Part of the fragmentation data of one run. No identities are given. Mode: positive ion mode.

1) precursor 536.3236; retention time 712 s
280.9958(4)  501.2440(100)  501.8588(3)  503.1135(6)  518.4420(11)  519.2024(21)  520.9370(2)

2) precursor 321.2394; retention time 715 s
89.0684(10)  133.0250(22)  177.0652(14)  195.0873(71)  215.1323(12)  221.0826(23)  251.1446(82)  291.1920(17)  293.1749(8)  303.1951(100)

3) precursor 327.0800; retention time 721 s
223.0392(19)  253.1241(36)  257.0790(17)  270.1058(12)  271.0781(44)  281.1107(89)  283.1252(17)  291.1846(44)  308.1721(17)  309.1663(100)

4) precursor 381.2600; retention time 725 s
185.0595(32)  279.1461(16)  280.1410(35)  281.1243(12)  325.1187(17)  335.1924(24)  345.2779(15)  349.2556(12)  363.2083(100)  364.1808(22)

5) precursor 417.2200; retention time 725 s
119.0853(100)  120.0887(61)  121.0920(14)  417.2260(4)

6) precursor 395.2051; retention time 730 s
155.0314(19)  225.0471(100)  245.0459(4)  255.0593(3)  261.0412(5)  321.1615(9)  335.1489(3)  339.0798(3)  349.1792(5)  377.1755(15)

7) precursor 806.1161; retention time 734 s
184.0730(30)  185.0594(11)  197.0709(7)  233.0261(35)  568.1328(27)  632.0948(49)  681.0716(7)  708.1252(6)  725.1286(20)  789.0896(100)

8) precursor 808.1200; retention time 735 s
184.0728(100)  185.0592(12)  185.0761(5)  260.0834(5)  568.1295(9)  570.1353(12)  632.0976(7)  634.0967(24)  710.1234(11)  791.0960(8)

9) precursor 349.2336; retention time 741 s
221.1002(2)  249.1059(64)  261.0966(3)  279.1060(100)  319.1801(6)  321.1918(7)  331.1718(20)

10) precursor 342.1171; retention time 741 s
98.0294(32)  133.0370(100)  151.0325(74)  178.0288(16)  193.0606(24)  235.0615(23)  248.0681(45)  266.0680(29)  323.1639(33)  324.1405(37)

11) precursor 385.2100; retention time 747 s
179.0672(8)  221.1504(17)  249.1454(67)  261.1454(7)  279.1559(27)  285.1220(37)  321.2391(4)  331.2233(10)  349.2336(100)  385.2103(10)

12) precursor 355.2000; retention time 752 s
179.0672(4)  215.0438(8)  221.1505(43)  249.1454(47)  267.1559(3)  285.1227(7)  291.2287(4)  319.2232(100)  355.1999(18)

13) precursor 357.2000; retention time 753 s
179.0671(4)  217.0406(8)  221.1503(45)  249.1452(47)  287.1190(8)  291.2284(5)  319.2231(100)  320.2263(10)  321.2294(5)  357.1969(19)

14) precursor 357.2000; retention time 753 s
249.1371(3)  286.1226(2)  287.1258(12)  319.2196(100)  320.2123(22)  321.2269(7)  339.2100(3)

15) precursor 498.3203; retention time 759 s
272.0443(35)  273.0529(39)  313.1990(15)  421.1422(32)  422.1443(100)  442.2020(14)  452.2174(11)  462.2270(13)  480.2446(100)  481.2480(36)

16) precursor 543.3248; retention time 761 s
243.0325(2)  483.2869(2)  495.3129(53)  513.3223(96)  525.3112(100)  526.3350(8)  534.7576(5)

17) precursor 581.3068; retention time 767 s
339.2586(35)  385.1513(2)  525.3169(3)  533.2729(9)  535.3272(2)  545.2759(2)  551.3167(12)  563.3025(100)  564.2618(6)

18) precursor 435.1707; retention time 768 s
119.0853(2)  147.0800(100)  283.0513(27)  323.1034(7)  359.1549(17)  379.1657(4)  403.1445(15)

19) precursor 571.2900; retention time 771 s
135.0154(58)  136.0320(33)  285.1200(70)  286.1254(95)  287.1466(51)  325.1684(54)  326.1613(100)  327.1580(96)  328.1761(46)  329.1737(30)

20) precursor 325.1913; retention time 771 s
91.0426(4)  135.0801(29)  232.0114(4)  254.1605(4)  269.1298(47)  325.1926(100)

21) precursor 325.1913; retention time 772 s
135.0078(35)  173.0437(5)  269.1128(100)  283.1824(2)  293.1324(2)  306.2173(2)  307.1655(17)

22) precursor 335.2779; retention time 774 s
127.0683(11)  133.0461(14)  171.0938(28)  175.0694(20)  191.0713(15)  209.1200(23)  215.1700(23)  259.1845(100)  277.2031(9)  317.2178(33)

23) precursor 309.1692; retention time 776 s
133.0410(8)  177.0687(9)  221.1225(8)  241.1124(8)  249.0633(65)  253.0934(29)  267.0890(66)  277.1620(21)  281.1344(11)  291.1475(100)

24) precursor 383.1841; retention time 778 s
119.0562(100)  133.0102(11)  215.0626(24)  233.0881(23)  313.1225(10)  327.1455(17)  347.1815(36)  355.1991(11)  364.2592(11)  365.1970(82)

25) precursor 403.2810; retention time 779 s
291.1540(3)  292.1791(3)  333.2066(100)  333.8145(4)  347.1309(4)  357.1772(9)  361.2513(20)  365.2363(5)  367.2130(4)  385.2524(17)

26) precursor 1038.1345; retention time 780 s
141.0695(16)  185.0593(36)  187.0738(6)  197.0705(28)  233.0258(75)  261.0902(100)  337.1230(11)  736.1905(11)  800.1489(38)  864.1110(22)

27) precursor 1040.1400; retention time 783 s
141.0697(25)  185.0590(42)  197.0708(38)  233.0261(64)  261.0901(100)  262.0941(21)  337.1209(13)  738.1888(12)  802.1586(32)  866.1135(31)

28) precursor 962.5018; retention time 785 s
209.1042(4)  493.2436(74)  777.4088(100)  944.4472(4)  945.4681(26)

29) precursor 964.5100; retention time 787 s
493.2539(27)  494.2777(55)  495.2709(32)  739.5677(4)  777.4444(11)  778.5049(46)  779.5193(100)  929.5256(11)  946.3293(16)  947.4530(51)

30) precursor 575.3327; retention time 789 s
299.1109(100)  321.1976(8)  333.2062(10)  515.2809(8)  529.3310(13)  539.3364(9)  540.3639(8)  545.2250(20)  557.2695(35)  558.3278(30)

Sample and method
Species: Homo sapiens
Mass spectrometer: LTQ Orbitrap Velos
Study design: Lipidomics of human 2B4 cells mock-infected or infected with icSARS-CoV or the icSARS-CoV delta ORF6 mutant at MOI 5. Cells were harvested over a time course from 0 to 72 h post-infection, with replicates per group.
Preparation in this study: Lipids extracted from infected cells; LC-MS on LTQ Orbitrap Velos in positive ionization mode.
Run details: strain: 2B4; method: lipidomics, positive ionization, LTQ Orbitrap Velos; time: 60 h post-infection; material: cells; dose: MOI 5; treatment: icSARS-CoV infection
Dataset: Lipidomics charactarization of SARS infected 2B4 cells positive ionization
